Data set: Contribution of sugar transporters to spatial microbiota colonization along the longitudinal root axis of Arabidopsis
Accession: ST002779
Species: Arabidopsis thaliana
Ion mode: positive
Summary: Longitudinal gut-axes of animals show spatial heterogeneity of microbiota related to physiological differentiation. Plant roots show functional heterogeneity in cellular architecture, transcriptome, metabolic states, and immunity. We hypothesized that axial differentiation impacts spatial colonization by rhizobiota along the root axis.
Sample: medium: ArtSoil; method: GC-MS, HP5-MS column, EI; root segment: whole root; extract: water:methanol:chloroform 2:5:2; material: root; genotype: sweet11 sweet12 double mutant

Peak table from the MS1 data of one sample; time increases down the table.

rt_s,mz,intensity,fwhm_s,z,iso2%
469,169.0,1.7e3,1,-,-
470,233.0,1.7e3,1,-,-
472,85.1,8.7e3,2,-,-
472,89.0,2.1e3,2,-,-
473,98.1,4.1e3,2,-,-
473,71.1,1.2e4,2,-,-
473,99.1,3.4e3,2,-,-
473,113.1,3.1e3,2,-,-
474,112.1,3.2e3,2,-,-
474,141.1,2.1e3,4,-,-
474,102.0,1.8e3,2,-,-
474,214.1,1.6e3,2,-,-
475,108.0,5.1e3,2,-,-
475,120.0,1.6e3,2,-,-
475,121.0,1.6e3,2,-,-
476,285.1,1.1e4,1,1,6
476,118.0,6.3e3,2,-,-
476,91.0,5.6e3,2,-,-
476,116.0,5.4e3,1,-,-
476,143.0,4.4e3,2,-,-
476,198.0,2.8e3,1,-,-
476,109.0,2.6e3,2,-,-
476,195.0,2.5e3,1,1,-
476,61.0,2.4e3,2,-,-
476,232.0,2.2e3,2,-,-
476,200.0,2.1e3,1,-,-
476,117.0,1.0e4,2,-,-
476,132.0,6.3e3,2,-,-
476,145.0,2.0e3,2,-,-
476,215.1,7.9e3,1,1,21
476,83.1,3.6e3,1,-,-
476,95.0,2.2e3,5,-,-
478,369.1,1.4e4,1,1,22
478,265.0,3.4e3,1,-,-
478,248.9,2.4e3,1,-,-
479,156.0,7.0e3,2,-,-
479,71.1,1.1e4,2,-,-
479,85.1,8.7e3,2,-,-
479,70.1,7.3e3,2,-,-
479,99.1,3.7e3,2,-,-
479,141.1,3.6e3,1,-,-
479,140.1,2.3e3,1,-,-
479,128.1,4.1e3,2,-,-
479,101.0,3.0e3,2,-,-
479,142.1,2.3e3,2,-,-
479,112.0,1.7e3,2,-,-
480,100.0,1.0e4,2,-,-
480,86.0,3.3e3,2,-,-
480,246.1,4.5e3,1,1,12
480,129.0,3.1e3,2,-,-
480,221.0,1.6e3,2,-,-
480,114.0,1.6e3,2,-,-
482,169.0,1.0e4,2,-,-
482,170.0,2.9e3,2,-,-
482,193.0,4.8e3,1,-,-
482,87.0,2.3e3,5,-,-
483,133.0,1.0e4,2,-,-
483,105.0,4.9e3,2,-,-
485,169.0,7.8e3,2,1,-
485,98.0,2.1e3,2,-,-
485,227.1,5.0e3,2,1,11
486,217.0,2.9e3,2,1,12
486,211.0,1.3e4,1,1,10
486,255.0,4.5e3,2,1,12
486,270.0,2.1e3,2,1,-
487,159.0,2.3e3,2,-,-
488,111.0,1.6e3,2,-,-
489,180.0,4.0e3,1,-,-
489,379.1,2.8e3,2,1,-
489,322.0,1.7e3,2,1,-
490,249.0,1.4e4,1,1,-
490,251.0,5.7e3,1,1,16
490,176.9,2.4e3,2,-,-
490,373.1,2.2e3,1,1,-
490,279.0,1.7e3,1,-,-
490,133.0,8.9e3,2,-,-
490,117.0,6.4e3,2,-,-
490,193.0,3.9e3,2,1,13
490,205.0,3.6e3,2,-,-
490,285.0,3.0e3,1,1,-
490,353.1,2.7e3,1,-,-
490,221.0,1.9e3,1,-,-
490,74.1,1.3e4,3,-,-
491,146.1,1.4e4,2,-,-
491,87.1,9.3e3,2,-,-
491,132.0,7.3e3,2,-,-
491,186.1,5.8e3,2,-,-
491,204.1,4.9e3,2,-,-
491,157.0,3.3e3,2,1,-
491,155.0,2.8e3,3,-,-
491,101.0,2.7e3,2,-,-
491,116.0,2.1e3,2,-,-
491,187.0,1.5e3,1,-,-
491,100.0,8.6e3,2,-,-
491,114.0,3.1e3,2,-,-
491,101.9,1.6e3,3,-,-
491,174.1,8.9e3,2,-,-
493,156.0,1.7e3,2,-,-
494,221.0,1.8e3,2,1,-
494,85.1,9.0e3,2,-,-
495,144.1,2.5e3,2,-,-
496,248.0,6.5e3,2,1,11
496,152.0,1.9e3,2,-,-
496,104.0,2.2e3,2,-,-
497,106.0,1.5e4,2,-,-
497,103.0,1.1e4,2,-,-
497,101.0,7.1e3,2,-,-
497,88.0,4.0e3,2,-,-
497,145.0,2.6e3,2,-,-
497,61.0,2.5e3,2,-,-
497,90.0,2.1e3,2,-,-
497,89.0,3.4e3,3,-,-
497,205.0,2.3e3,1,1,-
497,100.0,5.0e3,4,-,-
497,95.0,2.5e3,2,-,-
498,265.0,1.7e3,1,1,-
499,98.0,2.2e3,4,-,-
499,181.0,3.6e3,2,-,-
499,193.0,1.9e3,2,-,-
500,194.0,5.3e3,1,-,-
500,228.0,2.4e3,1,-,-
500,195.0,1.7e3,2,-,-
500,336.0,8.8e3,1,1,9
500,241.0,4.2e3,2,-,-
500,225.0,1.8e3,1,1,-
500,227.0,2.5e3,1,-,-
500,210.9,2.0e3,1,-,-
500,242.0,2.0e3,2,-,-
501,113.1,3.6e3,2,-,-
501,112.0,2.3e3,2,-,-
502,144.0,2.1e3,2,-,-
502,217.0,3.9e3,2,-,-
504,140.1,2.4e3,2,-,-
505,209.0,3.1e3,2,1,-
505,160.0,2.1e3,3,-,-
505,193.0,1.5e3,2,-,-
505,80.0,1.4e4,2,-,-
505,105.1,9.0e3,2,-,-
505,65.0,1.4e4,2,-,-
505,115.0,1.2e4,2,-,-
505,66.0,1.2e4,2,-,-
505,119.1,9.8e3,2,1,-
505,128.1,8.0e3,2,-,-
505,159.1,7.6e3,2,-,-
505,64.0,6.9e3,1,-,-
505,145.1,5.7e3,1,-,-
505,160.1,2.8e3,2,-,-
505,102.0,1.9e3,2,-,-
505,89.0,1.9e3,3,-,-
506,104.0,2.7e3,2,-,-
506,114.0,3.3e3,2,-,-
507,100.0,7.9e3,2,-,-
507,234.1,2.4e3,1,1,-
507,113.1,4.6e3,2,-,-
507,158.1,3.1e3,2,-,-
507,144.0,2.9e3,2,-,-
507,219.0,2.1e3,2,-,-
507,140.1,2.1e3,2,-,-
507,146.1,3.4e3,5,-,-
507,112.0,1.6e3,2,-,-
507,99.1,6.6e3,2,-,-
507,70.1,6.1e3,2,-,-
507,141.1,5.0e3,2,-,-
507,97.0,2.7e3,3,-,-
507,84.1,7.3e3,2,-,-
507,155.1,3.6e3,2,-,-
507,83.0,2.5e3,3,-,-
508,129.0,8.2e3,4,-,-
508,157.0,2.4e3,1,-,-
508,67.0,2.5e3,2,-,-
508,109.0,1.6e3,2,-,-
509,228.0,8.1e3,1,1,13
509,125.0,2.3e3,2,-,-
510,98.1,3.1e3,2,-,-
510,211.1,3.5e3,2,1,-
510,171.1,3.3e3,2,-,-
511,82.0,1.7e3,2,-,-
511,186.0,3.8e3,2,1,9
514,133.0,1.3e4,2,-,-
514,117.0,5.1e3,3,-,-
514,172.0,3.5e3,2,-,-
514,87.0,3.3e3,2,-,-
514,263.1,2.6e3,1,-,-
514,262.1,8.3e3,1,-,-
514,114.0,4.2e3,2,-,-
514,188.0,3.3e3,1,-,-
514,116.0,2.1e3,2,-,-
514,158.0,1.8e3,1,-,-
514,144.0,1.6e3,2,-,-
515,189.0,2.3e3,2,-,-
515,128.0,2.3e3,2,-,-
515,259.0,4.5e3,1,1,17
515,180.0,2.7e3,2,-,-
517,201.1,2.0e3,1,-,-
517,102.0,5.0e3,2,-,-
517,232.1,4.6e3,1,-,-
517,260.1,2.5e3,1,1,12
517,142.1,1.7e3,2,-,-
518,99.1,9.0e3,2,-,-
518,84.1,9.0e3,2,-,-
518,155.1,6.9e3,1,-,-
518,128.0,4.6e3,2,-,-
518,112.1,3.0e3,2,-,-
518,111.1,2.0e3,4,-,-
518,68.0,1.8e3,2,-,-
519,113.1,9.9e3,2,-,-
519,70.1,9.7e3,3,-,-
519,156.1,4.8e3,1,-,-
519,83.1,4.4e3,2,-,-
519,98.0,3.6e3,2,-,-
519,97.0,2.6e3,3,-,-
519,82.0,1.9e3,3,-,-
519,126.0,8.8e3,3,-,-
519,173.0,5.5e3,1,-,-
519,81.0,1.8e3,5,-,-
519,129.0,1.1e4,2,-,-
519,101.0,7.0e3,2,-,-
519,171.0,1.6e3,3,-,-
519,203.0,1.1e4,2,-,-
519,373.1,8.6e3,2,-,-
519,219.1,8.4e3,2,-,-
519,217.1,5.6e3,2,-,-
519,374.1,3.8e3,1,-,-
519,293.1,3.6e3,1,-,-
519,220.1,3.4e3,2,-,-
519,359.0,2.1e3,2,1,18
519,375.1,2.0e3,2,1,-
519,174.0,1.6e3,2,-,-
519,178.0,1.5e4,1,-,-
519,116.0,1.2e4,2,-,-
519,89.0,1.2e4,2,-,-
519,104.0,1.2e4,2,-,-
519,175.0,9.7e3,2,-,-
519,91.0,6.9e3,2,-,-
519,102.0,6.5e3,2,-,-
519,224.1,5.8e3,2,-,-
519,106.0,5.0e3,2,-,-
519,89.8,4.6e3,2,-,-
519,241.0,4.0e3,2,1,-
519,143.0,3.6e3,2,-,-
519,88.0,3.4e3,2,-,-
519,109.0,3.2e3,2,-,-
519,215.0,1.8e3,2,-,-
519,312.1,1.6e3,2,-,-
520,239.0,1.3e4,2,1,-
520,145.0,1.3e4,2,-,-
520,120.0,1.1e4,2,-,-
520,176.0,8.6e3,2,-,-
520,297.1,8.2e3,2,-,-
520,161.0,7.8e3,2,-,-
520,387.2,5.5e3,1,1,23
520,139.0,4.9e3,2,-,-
520,237.0,4.7e3,2,1,-
520,92.9,2.6e3,2,-,-
520,295.0,2.3e3,1,-,-
520,187.0,1.6e3,1,-,-
520,252.0,2.8e3,2,-,-
520,161.9,2.5e3,2,-,-
520,311.1,2.1e3,2,-,-
520,92.0,1.8e3,3,-,-
521,280.0,1.6e3,1,-,-
522,238.0,3.5e3,2,-,-
522,224.0,4.8e3,2,-,-
522,254.1,3.6e3,2,-,-
523,286.1,7.0e3,1,1,12
523,144.0,5.0e3,1,-,-
523,146.1,9.3e3,2,-,-
524,85.1,8.5e3,2,-,-
524,99.1,2.7e3,2,-,-
524,116.0,2.3e3,3,-,-
524,71.1,1.1e4,2,-,-
524,129.0,3.6e3,2,-,-
524,113.1,3.1e3,2,-,-
524,101.0,2.8e3,2,-,-
524,173.0,5.6e3,1,1,-
525,181.0,9.3e3,2,1,-
525,155.0,7.4e3,2,-,-
525,171.0,3.6e3,2,-,-
525,163.0,3.2e3,2,1,-
525,137.0,2.6e3,2,-,-
526,164.9,2.1e3,2,-,-
527,265.0,1.9e3,2,1,-
527,211.1,6.1e3,2,1,-
527,68.0,3.2e3,2,-,-
527,280.1,1.7e3,1,-,-
527,112.1,1.5e3,2,-,-
527,113.1,2.8e3,3,-,-
527,236.0,1.9e3,2,-,-
527,224.1,3.9e3,2,-,-
528,183.0,1.2e4,1,-,-
528,71.1,1.1e4,2,-,-
528,429.1,2.7e3,2,-,-
528,341.0,5.1e3,2,1,26
529,231.0,4.1e3,1,1,12
530,136.0,9.3e3,1,1,5
530,106.0,5.9e3,2,-,-
532,129.0,2.2e3,2,-,-
532,117.0,1.4e4,2,-,-
532,219.1,1.1e4,1,-,-
532,146.1,5.6e3,2,-,-
532,132.0,4.1e3,2,-,-
532,211.0,2.1e3,2,-,-
532,101.0,1.7e3,5,-,-
532,114.0,1.5e3,2,-,-
532,218.1,1.5e4,1,-,-
532,220.1,4.0e3,1,-,-
532,116.0,1.6e3,4,-,-
532,128.0,1.5e3,3,-,-
532,100.0,5.3e3,3,-,-
533,85.1,6.6e3,4,-,-
533,155.1,1.8e3,3,-,-
534,115.0,4.8e3,2,-,-
534,102.1,1.5e4,1,-,-
534,232.1,4.3e3,3,-,-
534,216.0,2.3e3,2,-,-
536,341.0,4.1e3,2,-,-
536,429.0,2.4e3,1,1,-
536,341.9,1.6e3,1,-,-
536,156.1,2.9e3,2,-,-
536,85.1,8.9e3,2,-,-
536,71.1,7.5e3,2,-,-
536,99.1,3.0e3,2,-,-
536,141.1,2.1e3,2,-,-
536,155.1,1.8e3,1,-,-
536,84.1,3.1e3,2,-,-
536,114.0,1.8e3,2,-,-
540,117.0,6.9e3,2,-,-
540,203.0,1.8e3,1,-,-
540,112.0,3.8e3,2,-,-
540,132.0,3.1e3,3,-,-
540,256.0,2.8e3,1,1,-
540,162.0,2.4e3,2,-,-
541,248.1,1.4e4,2,-,-
541,86.0,7.1e3,2,-,-
541,276.1,5.1e3,2,1,-
541,100.0,4.5e3,2,-,-
541,250.1,1.8e3,2,-,-
542,249.1,4.5e3,2,-,-
542,133.0,6.8e3,2,-,-
542,116.0,3.4e3,1,-,-
542,61.0,1.8e3,2,-,-
542,172.0,7.6e3,1,-,-
542,129.0,4.8e3,2,-,-
542,173.0,3.9e3,1,-,-
542,218.1,2.3e3,2,-,-
542,113.0,1.6e3,4,-,-
543,109.0,1.6e3,2,-,-
543,183.0,3.5e3,1,-,-
543,156.0,2.7e3,2,-,-
543,217.0,1.8e3,4,-,-
545,98.0,2.0e3,2,-,-
546,325.0,8.4e3,1,1,25
546,240.0,2.6e3,1,1,16
547,116.0,2.7e3,1,-,-
548,84.1,4.5e3,2,-,-
548,112.1,1.7e3,2,-,-
548,111.0,1.6e3,2,-,-
548,85.1,1.5e4,2,-,-
548,113.1,6.0e3,2,1,-
548,70.1,4.5e3,2,-,-
548,99.0,4.1e3,2,-,-
548,155.1,3.1e3,2,-,-
548,203.0,2.2e3,1,-,-
548,169.1,1.9e3,2,-,-
548,98.0,1.6e3,2,-,-
549,254.1,3.3e3,1,1,12
549,83.0,2.6e3,2,-,-
549,201.1,1.7e3,1,-,-
549,180.0,2.6e3,2,-,-
550,215.1,5.2e3,2,-,-
550,202.0,3.2e3,2,-,-
550,216.0,1.7e3,2,-,-
552,129.0,2.7e3,2,-,-
552,341.0,1.8e3,2,-,-
553,221.0,1.8e3,2,-,-
553,183.0,1.7e3,2,-,-
554,71.1,6.2e3,3,-,-
554,85.1,4.2e3,2,-,-
556,129.0,1.9e3,2,-,-
556,100.0,4.8e3,2,-,-
556,227.0,1.0e4,1,1,-
556,202.0,2.7e3,1,-,-
556,186.0,2.5e3,2,1,16
557,189.0,1.1e4,2,-,-
557,205.1,4.1e3,2,1,-
557,217.0,1.7e3,2,-,-
557,292.1,1.0e4,1,1,19
557,102.0,3.4e3,2,-,-
557,191.0,3.0e3,3,-,-
557,190.0,2.6e3,2,-,-
557,307.0,2.2e3,1,1,-
557,103.0,7.9e3,2,-,-
557,117.0,6.6e3,2,-,-
557,119.0,2.6e3,2,-,-
557,183.0,1.5e3,2,-,-
558,101.0,5.4e3,2,-,-
558,116.0,5.1e3,2,-,-
558,341.0,3.1e3,1,1,27
558,222.0,2.4e3,2,1,-
558,95.0,1.6e3,2,-,-
